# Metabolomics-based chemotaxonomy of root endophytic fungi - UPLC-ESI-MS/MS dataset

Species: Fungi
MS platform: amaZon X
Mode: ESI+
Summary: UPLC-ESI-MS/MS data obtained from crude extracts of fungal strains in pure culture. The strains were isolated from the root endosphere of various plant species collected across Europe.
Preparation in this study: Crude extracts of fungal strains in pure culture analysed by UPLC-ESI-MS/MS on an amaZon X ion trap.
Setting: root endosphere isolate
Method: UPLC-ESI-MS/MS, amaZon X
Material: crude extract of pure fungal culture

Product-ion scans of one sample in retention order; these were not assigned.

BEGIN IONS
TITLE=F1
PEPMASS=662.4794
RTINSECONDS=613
549.173 100
336.023 95
449.060 33
550.178 28
337.000 21
217.997 15
353.996 12
450.062 8
551.152 5
643.321 3
235.980 3
467.016 2
195.997 2
354.987 2
218.978 2
644.277 2
645.293 2
303.016 2
232.035 1
451.089 1
337.958 1
END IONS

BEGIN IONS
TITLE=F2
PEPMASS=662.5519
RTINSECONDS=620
549.184 100
336.003 83
449.055 36
337.017 20
550.170 20
217.977 10
354.009 9
235.960 4
450.043 4
551.166 3
218.911 3
338.016 2
196.045 2
467.069 2
355.010 2
643.307 1
254.006 1
END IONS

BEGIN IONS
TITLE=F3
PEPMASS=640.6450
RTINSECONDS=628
196.010 100
213.989 53
527.129 46
427.053 29
612.252 15
528.140 13
197.033 13
428.002 10
214.968 8
426.750 7
613.303 7
314.028 5
529.049 5
445.047 4
185.899 4
444.694 3
445.930 2
428.978 2
267.998 2
187.045 2
611.816 2
186.088 2
269.053 2
512.929 1
638.714 1
332.091 1
414.041 1
328.992 1
501.053 1
313.709 1
613.482 1
END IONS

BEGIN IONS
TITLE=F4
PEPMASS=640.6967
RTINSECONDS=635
196.045 100
213.997 51
527.158 34
427.033 29
612.276 13
197.027 9
528.183 8
444.914 6
428.069 6
186.082 6
314.028 5
214.984 4
613.340 3
185.818 3
513.327 3
499.125 2
398.997 2
267.933 2
512.146 2
269.100 1
622.259 1
332.022 1
END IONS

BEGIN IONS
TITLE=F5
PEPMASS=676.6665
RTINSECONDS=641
563.195 100
336.019 83
549.195 51
350.019 45
564.175 28
463.045 24
449.060 17
337.017 14
550.132 11
217.999 10
354.019 8
350.931 8
231.999 7
464.063 5
367.990 4
233.032 4
551.204 3
565.190 3
236.036 3
481.198 2
219.051 2
249.998 2
450.092 2
467.144 2
355.047 1
562.383 1
657.249 1
648.331 1
322.019 1
656.338 1
310.052 1
END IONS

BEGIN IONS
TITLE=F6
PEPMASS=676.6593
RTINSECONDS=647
563.183 100
336.044 83
549.196 49
350.010 40
463.081 32
564.159 29
449.057 20
336.981 19
354.034 10
218.011 10
550.167 10
232.031 9
351.002 8
368.021 6
464.079 6
551.220 5
236.006 4
450.114 3
467.107 3
355.003 3
565.148 3
338.027 2
481.080 2
657.312 2
195.983 2
218.942 2
232.928 2
576.150 1
369.018 1
351.993 1
632.291 1
END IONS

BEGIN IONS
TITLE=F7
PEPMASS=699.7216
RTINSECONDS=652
654.304 100
655.294 34
210.052 10
196.024 5
213.974 5
656.307 5
541.276 2
228.062 2
435.118 2
626.280 2
441.110 2
442.064 1
END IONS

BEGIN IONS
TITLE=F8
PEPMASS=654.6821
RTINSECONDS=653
210.033 100
196.005 73
214.013 57
541.189 37
527.144 26
441.066 26
228.004 25
626.323 13
542.274 9
427.061 9
186.047 6
528.142 6
199.995 6
210.990 6
197.022 5
627.278 5
229.018 4
526.182 4
627.085 4
459.040 4
442.129 3
411.937 3
444.933 3
313.953 3
214.932 3
314.955 3
427.991 3
414.053 2
282.098 2
446.866 2
231.928 2
637.378 2
201.084 2
529.178 2
543.183 1
412.494 1
END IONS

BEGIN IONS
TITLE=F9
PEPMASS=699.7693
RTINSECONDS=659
654.317 100
655.280 38
210.042 10
196.010 6
656.244 4
214.050 3
626.303 3
441.074 3
228.064 3
653.622 2
445.031 2
426.973 2
442.066 2
527.171 2
541.296 2
210.992 1
678.000 1
458.897 1
END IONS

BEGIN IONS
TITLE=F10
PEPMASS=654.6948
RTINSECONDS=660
196.030 100
210.054 87
214.000 54
541.146 38
228.004 31
441.072 23
626.208 22
527.111 19
427.030 17
542.191 16
186.060 11
214.913 8
210.979 7
528.124 7
197.048 7
427.997 7
440.799 5
199.984 5
627.066 3
313.962 3
637.158 3
626.481 3
442.196 3
442.004 3
458.858 3
543.219 3
215.090 2
413.841 2
345.147 2
527.888 2
414.108 2
268.777 2
228.989 2
627.373 2
199.242 2
232.019 1
END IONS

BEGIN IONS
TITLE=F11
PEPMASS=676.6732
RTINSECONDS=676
563.190 100
336.002 70
350.029 42
549.170 39
564.156 31
463.081 25
337.003 15
449.063 11
550.164 10
351.025 10
218.014 8
232.002 7
354.031 6
450.022 4
565.202 4
236.002 4
368.014 3
464.113 3
337.991 2
481.066 2
250.005 2
233.045 2
467.128 2
576.308 2
482.217 2
219.026 1
351.931 1
322.017 1
196.056 1
END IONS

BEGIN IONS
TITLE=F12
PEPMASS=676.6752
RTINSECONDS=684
563.175 100
335.991 82
549.162 47
349.987 45
463.073 32
564.190 30
337.012 17
550.216 15
449.024 15
217.966 11
231.992 9
353.989 9
350.976 8
464.057 6
368.088 5
338.058 4
565.146 4
450.034 4
551.241 4
236.040 4
351.982 3
481.124 2
219.005 2
355.000 2
465.160 1
196.088 1
566.365 1
END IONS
